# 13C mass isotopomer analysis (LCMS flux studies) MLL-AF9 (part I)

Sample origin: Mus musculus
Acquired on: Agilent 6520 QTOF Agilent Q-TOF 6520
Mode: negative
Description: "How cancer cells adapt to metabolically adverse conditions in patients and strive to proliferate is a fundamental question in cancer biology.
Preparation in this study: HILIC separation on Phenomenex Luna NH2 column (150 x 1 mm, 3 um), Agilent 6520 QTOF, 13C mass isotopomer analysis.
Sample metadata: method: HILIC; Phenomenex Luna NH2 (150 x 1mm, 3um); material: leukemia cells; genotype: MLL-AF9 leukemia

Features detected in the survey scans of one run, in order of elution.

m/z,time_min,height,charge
737.210,29.65,2.4e3,-
739.204,29.65,1.5e3,-
580.513,29.67,3.6e3,-
227.200,29.67,1.6e3,-
785.245,29.69,2.6e3,-
678.475,29.69,1.2e3,-
365.263,29.70,4.5e3,1
331.270,29.70,1.3e3,-
329.287,29.72,4.1e3,-
762.556,29.72,2.8e3,-
444.242,29.72,1.4e3,-
59.014,29.74,4.7e3,-
586.526,29.74,1.7e3,-
763.549,29.75,1.4e3,-
329.091,29.77,1.3e3,-
466.142,29.79,2.6e3,-
780.474,29.79,1.7e3,-
793.574,29.80,1.9e3,-
742.530,29.84,1.5e3,-
261.055,29.84,1.4e3,-
347.086,29.84,1.3e3,-
430.972,29.84,1.2e3,-
598.539,29.89,2.2e3,-
331.265,29.89,1.3e3,-
1043.247,29.90,1.2e3,-
581.515,29.92,1.7e3,-
771.539,29.92,1.2e3,-
705.987,29.94,1.8e3,-
525.141,29.95,1.6e3,-
519.254,29.95,1.4e3,-
583.523,29.95,1.2e3,-
628.547,29.95,1.2e3,-
345.089,29.97,2.5e3,-
852.520,29.97,1.2e3,-
849.611,29.97,1.2e3,-
211.076,29.99,1.7e3,-
303.231,29.99,1.4e3,-
856.298,29.99,1.3e3,-
857.281,30.00,1.2e3,-
814.564,30.00,1.2e3,-
467.150,30.02,1.3e3,-
121.030,30.04,1.6e3,-
1102.335,30.05,1.2e3,-
249.157,30.09,1.2e3,-
791.553,30.12,3.0e3,-
443.240,30.12,2.6e3,-
466.148,30.12,2.4e3,-
236.175,30.12,1.3e3,-
311.167,30.14,3.1e3,-
441.257,30.14,2.2e3,-
199.168,30.14,1.5e3,-
208.934,30.14,1.4e3,-
1041.248,30.14,1.4e3,-
423.090,30.14,1.3e3,-
274.052,30.14,1.3e3,-
601.233,30.17,1.3e3,-
466.172,30.19,2.0e3,-
852.526,30.19,1.2e3,-
966.995,30.19,1.2e3,-
593.260,30.20,1.4e3,-
950.220,30.20,1.3e3,-
1101.335,30.22,1.9e3,-
1103.334,30.24,1.9e3,-
303.231,30.27,1.5e3,-
347.089,30.27,1.3e3,-
330.976,30.29,1.2e3,-
171.137,30.30,2.3e3,-
949.218,30.30,1.5e3,-
519.270,30.30,1.2e3,-
274.048,30.34,1.3e3,-
325.184,30.37,1.9e3,-
345.088,30.39,2.3e3,-
951.216,30.40,1.2e3,1
441.256,30.47,2.2e3,-
857.267,30.47,1.4e3,1
891.251,30.50,5.3e3,-
423.090,30.50,1.2e3,-
347.087,30.57,1.6e3,-
849.592,30.59,3.4e3,-
903.303,30.59,2.8e3,-
466.147,30.59,2.4e3,-
906.304,30.59,1.2e3,-
802.570,30.59,1.2e3,1
868.609,30.60,1.7e3,-
702.511,30.60,1.3e3,-
329.093,30.62,1.3e3,-
890.253,30.64,5.1e3,-
265.147,30.64,1.5e3,-
467.140,30.64,1.3e3,-
892.252,30.65,3.0e3,1
847.613,30.65,2.1e3,-
850.596,30.65,1.8e3,-
389.304,30.65,1.6e3,-
904.304,30.67,2.0e3,-
893.248,30.67,1.4e3,-
261.056,30.67,1.3e3,-
905.302,30.69,2.1e3,-
586.512,30.69,1.4e3,1
771.560,30.69,1.2e3,-
815.566,30.70,1.7e3,-
